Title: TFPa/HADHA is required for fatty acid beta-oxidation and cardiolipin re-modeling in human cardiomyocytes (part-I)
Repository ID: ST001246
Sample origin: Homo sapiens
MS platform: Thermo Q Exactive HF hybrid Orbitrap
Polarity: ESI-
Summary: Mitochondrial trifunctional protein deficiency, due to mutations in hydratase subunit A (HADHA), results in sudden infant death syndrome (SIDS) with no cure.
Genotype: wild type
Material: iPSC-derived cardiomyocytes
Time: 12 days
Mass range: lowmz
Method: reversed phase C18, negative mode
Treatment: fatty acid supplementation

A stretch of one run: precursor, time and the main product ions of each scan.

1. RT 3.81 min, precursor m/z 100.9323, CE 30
[99.9245[632] 100.9323[999]]

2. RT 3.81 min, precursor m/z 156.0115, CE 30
[92.0493[420] 129.0447[24] 156.0115[999]]

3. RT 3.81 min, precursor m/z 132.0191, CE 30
[70.9796[407] 77.0133[999] 91.0288[648] 102.1176[480]]

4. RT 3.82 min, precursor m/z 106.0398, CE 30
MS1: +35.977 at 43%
[85.5513[32] 106.0399[999]]

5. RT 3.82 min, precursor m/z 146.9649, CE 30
[88.0619[999] 99.9511[951] 104.1190[885]]

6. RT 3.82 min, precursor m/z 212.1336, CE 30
[92.0493[240] 136.0427[204] 141.0004[296] 146.0964[470] 148.1122[999] 156.0114[213] 212.1370[80]]

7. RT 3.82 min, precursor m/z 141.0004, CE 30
[75.8242[999] 82.7179[874] 117.7108[854] 135.9770[975]]

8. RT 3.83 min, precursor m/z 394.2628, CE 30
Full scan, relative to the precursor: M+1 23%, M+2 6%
[78.4179[437] 87.3168[427] 106.7020[451] 108.6249[444] 170.5884[444] 193.5204[415] 220.7349[999] 254.1181[528] 283.6389[483] 288.5397[457]]

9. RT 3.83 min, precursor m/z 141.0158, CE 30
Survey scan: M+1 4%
[81.5818[214] 99.0594[235] 141.0197[999]]

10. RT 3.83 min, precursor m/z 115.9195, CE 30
[89.0131[299] 99.9247[114] 115.9194[999]]

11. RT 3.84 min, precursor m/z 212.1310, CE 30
[92.0493[302] 134.0267[58] 136.0426[230] 141.0005[324] 146.0966[445] 148.1122[999] 156.0114[238]]

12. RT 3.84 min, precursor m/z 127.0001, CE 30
[71.8878[999]]

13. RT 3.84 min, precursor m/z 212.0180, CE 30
[92.0492[286] 136.0427[211] 141.0003[287] 146.0964[466] 148.1121[999] 156.0116[183]]

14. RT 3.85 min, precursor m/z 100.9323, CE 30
[83.9296[5] 100.9323[999]]

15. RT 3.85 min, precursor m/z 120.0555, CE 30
[115.9420[69] 120.0555[999]]

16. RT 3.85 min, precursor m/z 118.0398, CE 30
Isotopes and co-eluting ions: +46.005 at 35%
[91.0290[663] 98.9344[118] 100.9247[264] 118.0401[999]]

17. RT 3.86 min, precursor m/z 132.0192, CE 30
[77.0133[999] 91.0288[294] 122.1157[227]]

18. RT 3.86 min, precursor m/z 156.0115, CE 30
[78.9719[16] 92.0494[394] 156.0116[999]]

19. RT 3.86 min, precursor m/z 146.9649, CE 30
[131.6631[999] 135.1024[959]]

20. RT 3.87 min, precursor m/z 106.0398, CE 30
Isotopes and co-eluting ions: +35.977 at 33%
[82.8220[34] 106.0398[999]]

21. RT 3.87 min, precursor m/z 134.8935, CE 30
[84.9581[15] 103.8571[14] 122.1283[15] 134.8936[999]]

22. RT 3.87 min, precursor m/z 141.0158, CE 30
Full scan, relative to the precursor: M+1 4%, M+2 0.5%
[94.6682[460] 105.6145[470] 121.7313[485] 136.8914[537] 141.0194[999]]

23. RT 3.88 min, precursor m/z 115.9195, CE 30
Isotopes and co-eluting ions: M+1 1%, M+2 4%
[89.0133[447] 99.9248[129] 115.9196[999]]

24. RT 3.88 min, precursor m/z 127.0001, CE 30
[70.1431[885] 75.0667[845] 104.8571[999]]

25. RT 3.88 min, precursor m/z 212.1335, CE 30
[92.0493[324] 136.0426[237] 141.0004[355] 146.0965[532] 148.1122[999] 156.0116[217] 212.1371[73]]

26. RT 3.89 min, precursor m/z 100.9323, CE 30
[99.9246[653] 100.9324[999]]

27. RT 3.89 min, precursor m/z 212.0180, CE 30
[92.0492[302] 134.0270[61] 136.0426[220] 141.0004[295] 146.0965[454] 148.1122[999] 156.0114[200]]

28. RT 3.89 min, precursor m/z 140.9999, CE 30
[141.0192[999] 141.0451[307]]

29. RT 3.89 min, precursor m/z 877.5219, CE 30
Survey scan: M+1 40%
[152.9942[62] 281.2487[999] 303.2328[638] 795.5201[637]]

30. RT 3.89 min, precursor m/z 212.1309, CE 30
[92.0493[313] 134.0270[63] 136.0425[205] 141.0003[305] 146.0965[474] 148.1121[999] 156.0113[197]]

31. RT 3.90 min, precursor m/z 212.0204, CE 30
[92.0493[286] 136.0425[216] 141.0004[334] 146.0965[504] 148.1121[999] 156.0114[199]]

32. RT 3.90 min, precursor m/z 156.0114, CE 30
[78.9721[18] 79.9796[23] 92.0493[410] 156.0115[999]]

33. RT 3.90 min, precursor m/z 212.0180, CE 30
[92.0493[278] 136.0427[226] 141.0003[286] 146.0965[459] 148.1122[999] 156.0117[206]]

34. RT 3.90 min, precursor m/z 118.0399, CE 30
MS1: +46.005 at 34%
[91.0289[582] 100.9246[189] 118.0398[999]]

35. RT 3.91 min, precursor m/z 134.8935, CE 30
[99.9246[11] 134.8936[999]]

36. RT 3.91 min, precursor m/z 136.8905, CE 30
[99.9242[17] 109.0762[14] 112.8662[15] 136.8907[999]]

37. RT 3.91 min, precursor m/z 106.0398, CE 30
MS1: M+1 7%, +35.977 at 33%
[72.7816[31] 80.5082[32] 106.0399[999]]

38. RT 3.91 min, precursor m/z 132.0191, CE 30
[77.0134[588] 91.0290[999] 105.0652[425] 129.8512[445]]

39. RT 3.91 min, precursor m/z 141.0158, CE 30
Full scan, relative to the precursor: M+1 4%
[108.4064[205] 113.3358[204] 141.0196[999]]

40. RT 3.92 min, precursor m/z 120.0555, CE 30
[70.2765[57] 105.9881[67] 109.7038[57] 120.0556[999]]

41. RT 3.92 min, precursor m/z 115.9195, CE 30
[84.9893[65] 89.0134[364] 99.8967[75] 99.9247[319] 115.9196[999]]

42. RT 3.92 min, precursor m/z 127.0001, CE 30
[70.7962[759] 79.0867[999] 87.7671[717]]

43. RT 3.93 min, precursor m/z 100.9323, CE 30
[99.9246[658] 100.9324[999]]

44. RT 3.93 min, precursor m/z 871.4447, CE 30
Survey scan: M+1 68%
[78.9578[293] 152.9949[320] 179.8913[143] 180.8994[99] 196.8941[303] 236.9256[130] 499.1558[165] 501.1709[177] 853.4354[113] 871.4443[999]]

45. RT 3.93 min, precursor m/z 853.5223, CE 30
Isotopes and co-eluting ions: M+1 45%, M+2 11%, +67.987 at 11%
[152.9946[57] 279.2329[909] 281.2485[999] 771.5187[470]]

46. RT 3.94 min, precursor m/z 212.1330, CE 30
[92.0493[279] 136.0427[219] 141.0004[277] 146.0964[494] 148.1122[999] 156.0115[201]]

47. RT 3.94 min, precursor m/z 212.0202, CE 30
[92.0493[290] 134.0268[55] 136.0427[205] 141.0003[249] 146.0965[442] 148.1121[999] 156.0115[180]]

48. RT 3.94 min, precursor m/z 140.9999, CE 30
[75.8889[743] 106.0508[920] 124.1336[999]]

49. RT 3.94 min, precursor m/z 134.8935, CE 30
[99.9245[16] 134.8936[999]]

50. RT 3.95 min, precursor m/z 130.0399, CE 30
[84.0232[122] 89.0129[297] 124.8437[147] 130.0402[999]]

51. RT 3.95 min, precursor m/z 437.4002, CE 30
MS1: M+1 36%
[104.0424[8] 211.7794[8] 278.2361[8] 437.4005[999]]

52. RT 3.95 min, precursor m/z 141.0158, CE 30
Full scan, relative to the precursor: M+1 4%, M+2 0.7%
[84.0579[221] 84.8672[203] 119.8438[249] 141.0194[999]]

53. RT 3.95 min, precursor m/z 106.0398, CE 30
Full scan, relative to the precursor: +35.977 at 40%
[82.6849[35] 94.2375[36] 106.0399[999]]

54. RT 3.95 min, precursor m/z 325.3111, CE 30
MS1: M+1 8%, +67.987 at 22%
[212.9258[49] 304.2378[6] 325.3112[999]]

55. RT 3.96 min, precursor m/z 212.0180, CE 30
[92.0493[290] 134.0269[53] 136.0427[213] 141.0004[320] 146.0965[485] 148.1122[999] 156.0114[211]]

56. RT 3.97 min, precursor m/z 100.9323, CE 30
[83.9297[8] 100.9323[999]]

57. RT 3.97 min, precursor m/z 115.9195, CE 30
[89.0131[432] 99.9243[229] 115.9194[999]]

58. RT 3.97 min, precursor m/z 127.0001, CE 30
[75.4841[835] 102.3874[802] 118.4784[999]]

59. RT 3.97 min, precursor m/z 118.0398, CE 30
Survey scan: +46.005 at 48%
[77.0136[145] 91.0293[564] 100.9250[499] 118.0391[999]]

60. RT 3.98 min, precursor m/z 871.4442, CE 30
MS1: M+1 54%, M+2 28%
[78.9577[177] 152.9948[280] 179.8917[100] 180.8995[79] 196.8944[247] 236.9260[101] 499.1547[149] 501.1721[121] 853.4318[117] 871.4443[999]]

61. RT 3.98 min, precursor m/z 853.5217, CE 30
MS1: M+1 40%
[152.9948[59] 279.2328[999] 281.2487[984] 771.5187[746]]

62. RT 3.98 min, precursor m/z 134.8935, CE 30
[99.9246[19] 134.8936[999]]

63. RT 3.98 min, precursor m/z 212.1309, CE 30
[92.0493[282] 134.0270[54] 136.0426[210] 141.0004[293] 146.0965[423] 148.1121[999] 156.0116[185]]

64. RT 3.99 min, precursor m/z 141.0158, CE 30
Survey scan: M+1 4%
[72.7074[999] 95.8971[910]]

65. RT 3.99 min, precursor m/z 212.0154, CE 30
[92.0493[302] 136.0427[214] 141.0004[313] 146.0965[491] 148.1122[999] 156.0113[218]]

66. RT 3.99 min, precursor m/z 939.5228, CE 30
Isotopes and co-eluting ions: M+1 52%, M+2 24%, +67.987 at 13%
[78.9577[144] 152.9951[155] 223.0011[75] 241.0116[300] 255.2329[452] 303.2329[329] 391.2265[94] 553.2807[100] 857.5200[999]]

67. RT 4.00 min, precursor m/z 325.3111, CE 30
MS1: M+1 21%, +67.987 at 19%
[99.9673[7] 119.0957[8] 130.9731[7] 304.2385[15] 325.3112[999]]

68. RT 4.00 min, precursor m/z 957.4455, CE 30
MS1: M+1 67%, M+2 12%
[78.9578[666] 115.9194[209] 116.9276[375] 179.8911[600] 180.8992[437] 196.8941[449] 255.2333[428] 435.1253[208] 939.4291[277] 957.4436[999]]

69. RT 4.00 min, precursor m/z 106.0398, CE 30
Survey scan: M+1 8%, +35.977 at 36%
[72.0518[26] 78.9473[22] 79.1049[22] 86.9444[24] 90.1055[24] 91.8865[21] 97.9045[20] 102.0881[28] 106.0398[999]]

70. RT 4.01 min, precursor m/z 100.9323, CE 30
[99.9246[692] 100.9323[999]]

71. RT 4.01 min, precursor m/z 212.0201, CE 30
[92.0493[304] 136.0426[218] 141.0004[293] 146.0965[432] 148.1122[999] 156.0115[182]]

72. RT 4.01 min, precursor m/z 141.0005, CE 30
[76.2430[999]]

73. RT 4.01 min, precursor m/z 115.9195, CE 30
[89.0132[327] 99.9246[109] 107.8594[69] 111.0752[79] 115.9196[999]]

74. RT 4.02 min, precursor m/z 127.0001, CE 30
[78.9228[999] 94.9517[974]]

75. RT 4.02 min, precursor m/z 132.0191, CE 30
[72.1264[436] 77.0134[795] 91.0289[999]]

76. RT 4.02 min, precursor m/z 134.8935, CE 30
[99.9242[8] 134.8935[999]]

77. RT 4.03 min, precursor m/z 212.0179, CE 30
[92.0493[283] 134.0270[57] 136.0427[217] 141.0004[289] 146.0965[482] 148.1122[999] 156.0115[199]]

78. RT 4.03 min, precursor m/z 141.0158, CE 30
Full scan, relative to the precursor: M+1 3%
[114.0087[511] 121.4119[483] 141.0191[999]]

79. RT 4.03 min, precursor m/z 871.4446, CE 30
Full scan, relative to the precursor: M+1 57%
[78.9578[244] 152.9951[224] 196.8939[281] 236.9265[131] 329.2479[213] 331.2657[301] 499.1565[136] 501.1732[130] 853.4323[143] 871.4387[999]]

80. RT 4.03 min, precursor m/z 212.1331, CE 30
[92.0493[280] 134.0269[58] 136.0426[243] 141.0005[328] 146.0964[524] 148.1121[999] 156.0114[197] 212.1348[71]]

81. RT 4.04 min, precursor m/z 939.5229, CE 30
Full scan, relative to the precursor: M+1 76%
[78.9577[100] 152.9949[113] 223.0010[55] 241.0118[282] 255.2327[376] 303.2330[256] 391.2266[83] 553.2806[70] 857.5194[999]]

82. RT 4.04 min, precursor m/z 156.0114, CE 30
[92.0493[408] 156.0115[999]]

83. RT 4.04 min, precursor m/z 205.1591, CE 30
[103.0569[11] 162.8929[21] 205.1593[999]]

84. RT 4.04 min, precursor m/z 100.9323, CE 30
[87.9756[5] 100.9323[999]]

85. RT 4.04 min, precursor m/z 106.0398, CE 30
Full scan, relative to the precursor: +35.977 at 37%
[71.8209[32] 73.4360[37] 106.0398[999]]

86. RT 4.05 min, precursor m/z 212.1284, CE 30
[92.0492[243] 134.0272[54] 136.0427[228] 141.0005[281] 146.0964[470] 148.1121[999] 156.0114[185]]

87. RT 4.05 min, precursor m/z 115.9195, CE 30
[89.0133[495] 99.9246[87] 115.9195[999]]

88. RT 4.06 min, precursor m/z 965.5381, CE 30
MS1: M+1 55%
[78.9577[149] 96.9685[72] 152.9949[182] 223.0014[97] 241.0118[362] 281.2484[561] 303.2333[318] 417.2411[108] 579.3018[122] 883.5353[999]]

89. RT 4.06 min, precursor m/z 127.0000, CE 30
[92.5559[999] 93.9588[974]]

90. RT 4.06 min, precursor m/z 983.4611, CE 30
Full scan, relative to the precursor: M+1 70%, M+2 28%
[78.9577[328] 116.9268[262] 179.8911[372] 180.8993[286] 196.8944[291] 281.2465[220] 804.3980[120] 947.4283[160] 965.4474[354] 983.4611[999]]

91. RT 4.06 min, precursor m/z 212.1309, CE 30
[92.0492[278] 134.0270[55] 136.0428[223] 141.0005[322] 146.0965[448] 148.1122[999] 156.0113[215] 212.1335[60]]

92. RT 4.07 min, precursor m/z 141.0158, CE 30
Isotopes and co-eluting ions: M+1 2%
[141.0197[999] 141.0446[289]]

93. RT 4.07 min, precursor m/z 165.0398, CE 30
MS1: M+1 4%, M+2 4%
[149.0085[999] 165.0399[310]]

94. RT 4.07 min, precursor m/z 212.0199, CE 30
[92.0492[288] 134.0269[72] 136.0426[218] 141.0005[334] 146.0965[469] 148.1122[999] 156.0115[239]]

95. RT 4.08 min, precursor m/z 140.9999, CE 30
[74.2763[846] 81.3482[931] 97.3235[999] 107.6848[921]]

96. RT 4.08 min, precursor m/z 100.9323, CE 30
[93.0182[7] 100.9323[999]]

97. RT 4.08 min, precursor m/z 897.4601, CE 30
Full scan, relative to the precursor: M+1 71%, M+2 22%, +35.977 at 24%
[78.9579[384] 152.9948[437] 179.8916[197] 180.8993[82] 196.8949[394] 235.9189[92] 236.9251[87] 525.1721[203] 879.4431[193] 897.4613[999]]

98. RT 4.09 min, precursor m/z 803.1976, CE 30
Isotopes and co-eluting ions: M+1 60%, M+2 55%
[91.0207[337] 115.1416[89] 149.0093[390] 165.0403[999] 171.8334[105] 223.0277[993] 239.0602[151] 306.9216[108] 740.0071[104]]

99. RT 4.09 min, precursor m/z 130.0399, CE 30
[81.8674[100] 89.0133[461] 126.8790[110] 130.0399[999]]

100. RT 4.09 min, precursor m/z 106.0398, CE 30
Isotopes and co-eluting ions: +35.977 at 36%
[106.0399[999]]

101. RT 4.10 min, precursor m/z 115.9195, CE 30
[89.0132[431] 96.8955[41] 99.9247[189] 115.9195[999]]

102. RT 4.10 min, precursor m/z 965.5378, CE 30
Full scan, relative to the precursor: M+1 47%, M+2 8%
[78.9578[110] 152.9950[124] 223.0004[71] 241.0116[272] 281.2488[514] 303.2335[301] 417.2396[80] 579.2916[94] 883.5363[999]]

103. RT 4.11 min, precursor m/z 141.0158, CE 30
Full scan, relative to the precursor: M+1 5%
[97.0274[232] 137.1473[218] 141.0194[999]]

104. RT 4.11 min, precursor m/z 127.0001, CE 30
[70.9883[885] 71.5468[737] 74.4344[954] 78.8290[775] 82.4222[753] 100.0966[999]]

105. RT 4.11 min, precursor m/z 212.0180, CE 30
[92.0493[279] 136.0426[201] 141.0004[287] 146.0965[483] 148.1122[999] 156.0117[190]]

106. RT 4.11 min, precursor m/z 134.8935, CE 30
[99.9247[24] 134.8935[999]]

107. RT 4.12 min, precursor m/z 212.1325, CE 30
[92.0492[299] 136.0426[212] 141.0005[335] 146.0965[486] 148.1121[999] 156.0114[231] 212.1339[63]]

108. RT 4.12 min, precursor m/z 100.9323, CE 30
[83.0861[5] 100.9323[999]]

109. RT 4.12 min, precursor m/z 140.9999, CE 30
[114.0082[999]]

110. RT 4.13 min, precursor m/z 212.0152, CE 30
[92.0493[260] 136.0425[222] 141.0004[295] 146.0965[485] 148.1121[999] 156.0115[194]]

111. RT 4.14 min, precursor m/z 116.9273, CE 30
[90.0082[15] 99.9246[227] 116.9271[999]]

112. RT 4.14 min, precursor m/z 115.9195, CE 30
[89.0132[481] 99.9245[148] 115.9195[999]]

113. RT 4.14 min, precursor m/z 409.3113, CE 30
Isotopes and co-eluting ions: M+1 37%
[102.3248[14] 391.2328[12] 409.3111[999]]

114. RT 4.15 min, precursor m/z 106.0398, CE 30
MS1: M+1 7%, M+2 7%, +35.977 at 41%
[70.0009[36] 70.3361[30] 70.8346[26] 79.6403[34] 79.6865[31] 84.9892[35] 106.0399[999]]

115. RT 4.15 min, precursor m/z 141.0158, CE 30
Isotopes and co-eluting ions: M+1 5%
[71.3649[340] 71.3903[391] 77.3703[372] 80.4024[387] 95.1235[411] 97.8072[415] 141.0190[999]]

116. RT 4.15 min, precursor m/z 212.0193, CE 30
[92.0493[284] 136.0426[256] 141.0004[323] 146.0964[453] 148.1121[999] 156.0114[215]]

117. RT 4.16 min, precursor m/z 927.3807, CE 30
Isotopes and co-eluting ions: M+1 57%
[329.1910[999] 555.1709[40]]

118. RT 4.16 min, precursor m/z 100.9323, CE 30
[83.9300[6] 100.9323[999]]
